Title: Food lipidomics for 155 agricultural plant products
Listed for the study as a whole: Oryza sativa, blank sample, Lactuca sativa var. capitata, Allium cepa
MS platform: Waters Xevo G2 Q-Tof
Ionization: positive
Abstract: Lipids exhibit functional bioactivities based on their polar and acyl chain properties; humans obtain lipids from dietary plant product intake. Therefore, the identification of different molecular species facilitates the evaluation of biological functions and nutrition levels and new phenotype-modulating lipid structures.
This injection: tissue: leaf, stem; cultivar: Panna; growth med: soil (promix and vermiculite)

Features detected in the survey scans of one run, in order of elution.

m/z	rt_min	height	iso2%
450.358	9.07	4.7e2	-
979.849	9.07	4.1e2	-
880.830	9.07	3.5e2	-
358.369	9.07	6.8e2	-
810.744	9.07	5.7e2	-
865.816	9.07	5.5e2	-
707.658	9.07	5.4e2	-
723.673	9.07	4.9e2	-
832.742	9.08	7.0e2	-
866.809	9.08	5.4e2	-
929.843	9.08	4.9e2	-
636.663	9.08	4.5e2	-
791.754	9.08	8.5e2	-
756.551	9.08	8.4e2	-
411.391	9.08	7.6e2	-
139.123	9.08	6.1e2	-
129.102	9.08	5.4e2	-
819.775	9.08	5.1e2	-
778.528	9.08	5.0e2	-
782.575	9.08	3.8e2	-
217.196	9.08	3.6e2	-
872.569	9.09	1.1e3	-
427.379	9.09	7.0e2	-
682.638	9.09	5.9e2	-
758.584	9.09	5.4e2	-
301.217	9.09	5.3e2	-
158.155	9.09	4.8e2	-
780.557	9.09	4.0e2	-
720.648	9.09	3.9e2	-
688.485	9.09	1.4e3	-
864.805	9.09	9.4e2	-
198.162	9.09	5.1e2	-
852.789	9.09	4.6e2	-
137.106	9.09	4.5e2	-
824.771	9.09	4.0e2	-
259.246	9.09	3.5e2	-
1023.886	9.10	1.5e3	-
188.958	9.10	1.2e3	-
894.534	9.10	6.4e2	-
839.781	9.10	6.1e2	-
151.123	9.10	6.0e2	-
866.789	9.10	5.0e2	-
852.803	9.10	4.3e2	-
190.962	9.10	4.3e2	-
167.036	9.10	6.7e2	-
392.287	9.10	6.2e2	-
987.844	9.10	3.6e2	-
998.949	9.11	9.6e2	-
893.551	9.11	8.7e2	-
713.491	9.11	5.7e2	-
953.805	9.11	4.4e2	-
1000.975	9.11	4.0e2	-
872.604	9.11	5.2e2	-
943.840	9.11	5.8e2	-
693.447	9.11	4.8e2	-
890.828	9.11	3.8e2	-
695.469	9.11	3.7e2	-
156.138	9.12	5.5e2	-
756.552	9.12	1.1e3	-
1024.889	9.12	6.2e2	-
147.931	9.13	9.9e2	-
904.821	9.13	7.7e2	-
945.850	9.13	3.8e2	-
871.564	9.13	1.3e3	-
190.957	9.13	9.1e2	-
894.549	9.13	6.8e2	-
139.118	9.13	5.6e2	-
748.693	9.13	5.4e2	-
1063.928	9.13	4.2e2	84
199.171	9.13	3.7e2	-
183.150	9.14	1.2e3	-
944.897	9.14	5.8e2	-
139.126	9.14	3.9e2	-
450.353	9.14	3.8e2	-
338.342	9.14	3.8e2	-
714.672	9.14	3.6e2	-
892.511	9.15	3.9e2	-
970.856	9.15	3.7e2	-
993.827	9.15	3.6e2	-
537.440	9.15	9.6e2	-
930.861	9.15	4.3e2	-
436.344	9.15	3.8e2	-
850.781	9.15	3.4e2	-
904.816	9.15	3.3e2	-
928.831	9.16	1.3e3	-
1394.416	9.16	1.1e3	-
1050.925	9.16	4.3e2	-
734.675	9.16	4.1e2	-
804.769	9.16	4.0e2	-
1392.416	9.17	1.4e3	-
1397.400	9.17	6.6e2	-
829.801	9.17	6.3e2	-
207.157	9.17	5.0e2	-
998.992	9.17	3.7e2	-
1391.389	9.18	1.3e3	-
872.598	9.18	7.6e2	-
871.579	9.19	1.3e3	-
829.776	9.19	6.8e2	-
891.821	9.19	5.1e2	-
930.827	9.19	4.9e2	-
790.742	9.19	4.2e2	-
979.881	9.20	1.1e3	-
1396.381	9.20	7.9e2	-
980.860	9.20	5.9e2	-
714.516	9.20	3.7e2	-
111.093	9.21	9.1e2	-
114.093	9.21	5.2e2	-
689.484	9.21	4.4e2	-
793.571	9.21	3.4e2	-
726.695	9.22	6.6e2	-
995.839	9.22	4.1e2	-
170.134	9.23	8.3e2	-
1019.886	9.23	6.4e2	-
693.635	9.23	6.2e2	-
824.779	9.23	5.7e2	-
853.786	9.24	1.3e3	-
170.130	9.24	1.0e3	-
830.777	9.24	6.8e2	-
980.881	9.24	5.7e2	-
907.514	9.24	4.6e2	-
395.364	9.24	3.5e2	-
536.443	9.25	1.2e3	-
1393.415	9.25	1.1e3	-
171.150	9.25	6.4e2	-
690.494	9.25	6.3e2	-
391.287	9.26	1.4e3	-
1108.921	9.26	1.3e3	-
128.107	9.26	1.1e3	-
1083.733	9.26	8.8e2	-
1062.916	9.26	7.1e2	-
895.849	9.26	5.3e2	-
1062.868	9.26	4.2e2	-
997.801	9.27	8.8e2	-
1062.883	9.27	8.5e2	-
1082.716	9.27	6.4e2	-
854.786	9.27	4.7e2	-
712.499	9.27	4.7e2	-
139.123	9.27	6.0e2	-
849.751	9.27	4.8e2	-
1048.892	9.27	4.7e2	-
155.122	9.27	4.3e2	-
170.125	9.28	9.3e2	-
689.499	9.28	7.0e2	-
671.470	9.28	4.2e2	-
279.161	9.28	3.7e2	-
1084.729	9.29	7.7e2	-
1083.675	9.29	6.5e2	-
199.161	9.29	5.1e2	-
142.124	9.30	7.4e2	-
829.696	9.30	4.8e2	-
1081.714	9.31	1.1e3	-
693.449	9.31	6.1e2	-
894.537	9.31	5.4e2	-
1072.873	9.31	4.2e2	-
171.154	9.31	3.9e2	-
996.888	9.31	3.8e2	-
1051.912	9.31	3.6e2	-
792.565	9.32	1.4e3	-
691.500	9.32	1.1e3	-
690.505	9.32	1.0e3	-
183.148	9.32	6.0e2	-
301.216	9.32	6.0e2	-
756.532	9.32	5.9e2	-
129.102	9.32	5.7e2	-
757.546	9.32	5.4e2	-
573.480	9.32	5.4e2	-
167.036	9.32	5.1e2	-
713.503	9.32	4.7e2	-
838.784	9.32	4.3e2	-
816.758	9.32	3.6e2	-
156.141	9.32	3.5e2	-
1083.711	9.33	1.4e3	-
740.717	9.33	1.4e3	-
689.485	9.33	8.8e2	-
1354.366	9.33	4.6e2	-
712.488	9.34	1.2e3	-
432.349	9.34	8.7e2	-
716.516	9.34	5.9e2	-
713.483	9.34	5.4e2	-
778.534	9.34	3.9e2	-
893.536	9.35	1.8e3	36
149.933	9.35	1.4e3	-
879.807	9.35	1.4e3	-
714.507	9.35	8.0e2	-
188.959	9.36	1.2e3	-
158.154	9.36	4.5e2	-
759.572	9.36	4.2e2	-
781.549	9.36	4.1e2	-
694.458	9.36	3.8e2	-
954.873	9.37	5.6e2	-
682.671	9.37	4.8e2	-
710.473	9.38	1.3e3	-
756.564	9.38	7.8e2	-
424.402	9.38	6.9e2	-
395.374	9.38	3.8e2	-
190.959	9.39	1.1e3	-
673.476	9.39	3.9e2	-
908.538	9.39	3.4e2	-
880.809	9.39	8.9e2	-
427.374	9.39	7.4e2	-
